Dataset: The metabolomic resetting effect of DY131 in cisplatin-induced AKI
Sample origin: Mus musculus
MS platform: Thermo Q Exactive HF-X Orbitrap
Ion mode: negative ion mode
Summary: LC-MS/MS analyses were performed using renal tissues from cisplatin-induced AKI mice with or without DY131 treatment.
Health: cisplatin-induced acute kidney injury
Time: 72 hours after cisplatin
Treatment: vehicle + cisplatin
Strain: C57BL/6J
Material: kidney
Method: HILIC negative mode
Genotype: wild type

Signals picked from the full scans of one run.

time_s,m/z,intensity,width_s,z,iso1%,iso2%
135,253.031,7.5e4,34,-,-,-
135,249.062,6.2e4,9,-,-,-
135,930.571,3.8e4,19,-,-,-
136,278.051,1.9e5,14,-,-,-
136,700.527,6.8e4,44,-,-,-
136,258.025,3.6e4,14,-,-,-
137,185.081,4.4e4,7,-,-,-
138,197.011,6.8e4,8,-,-,-
139,303.002,4.1e4,19,-,-,-
140,743.543,1.2e5,27,1,45,-
140,225.149,8.1e4,73,-,-,-
140,279.035,7.9e4,15,-,-,-
140,199.169,4.1e4,9,-,-,-
141,322.114,7.1e4,13,-,-,-
141,423.060,6.6e4,14,-,-,-
141,364.052,6.3e4,24,-,-,-
141,193.008,3.6e4,6,-,-,-
141,283.083,3.5e4,15,-,-,-
142,261.007,1.3e5,11,-,-,-
142,187.097,1.1e5,21,-,-,-
143,143.107,7.7e4,6,-,-,-
143,791.564,6.1e4,15,-,-,-
143,162.040,4.3e4,7,-,-,-
144,714.506,1.9e5,33,-,-,-
144,86.023,1.1e5,56,-,-,-
144,126.018,8.9e4,5,-,-,-
144,794.581,7.3e4,20,-,-,-
144,118.013,5.1e4,8,-,-,-
144,381.078,4.1e4,11,-,-,-
144,282.251,3.9e4,11,-,-,-
144,220.028,3.5e4,11,-,-,-
144,180.029,3.5e4,5,-,-,-
145,254.175,1.3e5,24,-,-,-
146,185.045,8.4e4,8,-,-,-
146,105.018,6.0e4,24,-,-,-
146,206.154,5.2e4,14,-,-,-
146,93.008,3.8e4,15,-,-,-
147,605.405,3.1e4,4,-,-,-
148,224.059,8.6e4,10,-,-,-
148,160.024,5.3e4,20,-,-,-
148,85.028,2.1e5,35,-,-,-
148,226.996,1.5e5,18,-,-,-
148,215.001,1.3e5,24,-,-,-
148,715.512,8.0e4,16,-,-,-
148,716.520,7.3e4,20,-,-,-
148,511.303,4.9e4,21,-,-,-
148,170.045,3.4e4,14,-,-,-
149,130.013,1.5e5,47,-,-,-
149,96.959,1.2e5,12,-,-,-
149,790.560,1.2e5,18,-,-,-
149,136.942,1.2e5,14,-,-,-
149,248.079,6.1e4,8,-,-,-
149,786.506,4.6e4,6,-,-,-
150,437.073,5.7e4,14,-,-,-
151,256.191,2.5e5,9,1,25,-
151,226.012,1.8e5,34,-,-,-
151,138.969,8.2e4,18,-,-,-
151,469.100,7.7e4,11,-,-,-
151,228.009,6.5e4,17,-,-,-
151,275.051,6.0e4,9,-,-,-
151,252.160,4.7e4,14,-,-,-
151,330.046,4.3e4,18,-,-,-
152,156.000,7.5e4,18,-,-,-
152,228.993,6.5e4,6,-,-,-
152,135.030,6.0e4,5,-,-,-
152,251.078,5.8e4,5,-,-,-
152,203.022,4.1e4,6,-,-,-
152,476.278,2.6e4,6,-,-,-
153,169.016,1.9e5,6,-,-,-
153,162.022,8.8e4,18,-,-,-
154,254.014,1.2e5,16,-,-,-
154,484.276,2.9e4,5,-,-,-
155,189.052,2.5e5,5,-,-,-
155,156.990,1.4e5,61,-,-,-
155,172.024,6.9e4,7,-,-,-
155,245.092,5.4e4,4,-,-,-
155,250.144,5.0e4,9,-,-,-
155,236.004,4.6e4,9,-,-,-
155,72.008,3.9e4,14,-,-,-
156,226.144,1.7e5,15,-,-,-
156,185.021,1.0e5,8,-,-,-
156,157.990,5.6e4,4,-,-,-
157,237.061,7.1e4,11,-,-,-
158,96.975,1.8e5,5,-,-,-
158,317.018,1.4e5,5,-,-,-
158,71.013,1.4e5,14,-,-,-
158,483.272,1.3e5,11,-,-,-
158,110.071,1.0e5,5,-,-,-
159,936.574,1.5e5,5,-,-,-
159,916.570,1.3e5,4,-,-,-
159,723.979,1.3e5,7,-,-,-
159,81.952,1.2e5,7,-,-,-
159,234.080,7.4e4,10,-,-,-
160,912.576,2.9e5,6,1,64,-
160,783.517,2.0e5,13,-,-,-
160,169.007,1.5e5,8,-,-,-
162,165.018,2.6e5,8,-,-,-
162,137.034,1.7e5,5,-,-,-
162,263.070,1.5e5,9,-,-,-
163,250.144,8.5e4,10,-,-,-
